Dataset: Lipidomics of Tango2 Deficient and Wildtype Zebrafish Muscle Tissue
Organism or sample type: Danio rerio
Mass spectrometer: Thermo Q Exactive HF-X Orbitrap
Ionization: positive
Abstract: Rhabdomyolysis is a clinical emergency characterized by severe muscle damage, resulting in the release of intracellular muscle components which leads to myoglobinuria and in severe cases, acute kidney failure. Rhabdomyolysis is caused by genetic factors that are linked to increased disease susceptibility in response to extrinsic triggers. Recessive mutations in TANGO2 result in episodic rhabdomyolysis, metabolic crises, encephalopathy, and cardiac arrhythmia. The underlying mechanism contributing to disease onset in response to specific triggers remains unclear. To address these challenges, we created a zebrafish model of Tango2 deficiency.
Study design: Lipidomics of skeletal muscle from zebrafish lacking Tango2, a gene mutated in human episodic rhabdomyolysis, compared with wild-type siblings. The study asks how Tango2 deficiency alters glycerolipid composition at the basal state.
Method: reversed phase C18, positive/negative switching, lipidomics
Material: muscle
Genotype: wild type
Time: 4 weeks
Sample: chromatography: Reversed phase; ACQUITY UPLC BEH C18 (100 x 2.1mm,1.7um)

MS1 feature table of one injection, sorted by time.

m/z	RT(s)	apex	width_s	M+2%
962.912	942	4.2e6	9	-
660.601	944	4.0e7	15	-
683.597	944	3.0e7	13	-
873.732	944	1.7e7	7	-
733.613	944	8.1e6	5	-
909.834	944	5.9e6	4	-
664.458	944	5.8e6	112	-
1037.848	944	5.7e6	5	-
1016.871	944	5.6e6	12	-
1177.106	944	5.4e6	5	-
842.725	944	4.1e6	55	-
961.820	945	5.9e7	8	-
977.795	945	2.0e7	8	-
1058.911	945	1.6e7	11	-
1753.616	945	6.2e6	7	-
1727.598	945	5.6e6	8	-
973.818	945	5.5e6	13	-
963.907	945	4.8e6	41	-
1733.565	945	2.9e6	7	-
935.804	947	4.7e7	20	27
989.851	947	2.1e7	9	-
1011.836	947	1.8e7	11	-
951.778	947	1.3e7	19	26
1012.895	947	9.4e6	8	-
1806.647	947	4.9e6	8	-
1832.659	947	4.3e6	5	-
705.583	947	4.0e6	7	-
815.670	947	3.6e6	13	-
1143.909	947	3.3e6	8	-
913.822	948	4.0e7	11	-
242.284	948	1.5e7	161	-
649.520	948	1.1e7	9	-
986.881	948	9.8e6	11	-
651.593	948	6.2e6	5	-
1027.811	948	5.1e6	7	51
596.560	948	5.0e6	13	-
549.525	948	4.6e6	16	-
679.566	948	3.5e6	5	-
545.457	948	3.2e6	16	-
965.853	949	2.3e7	13	-
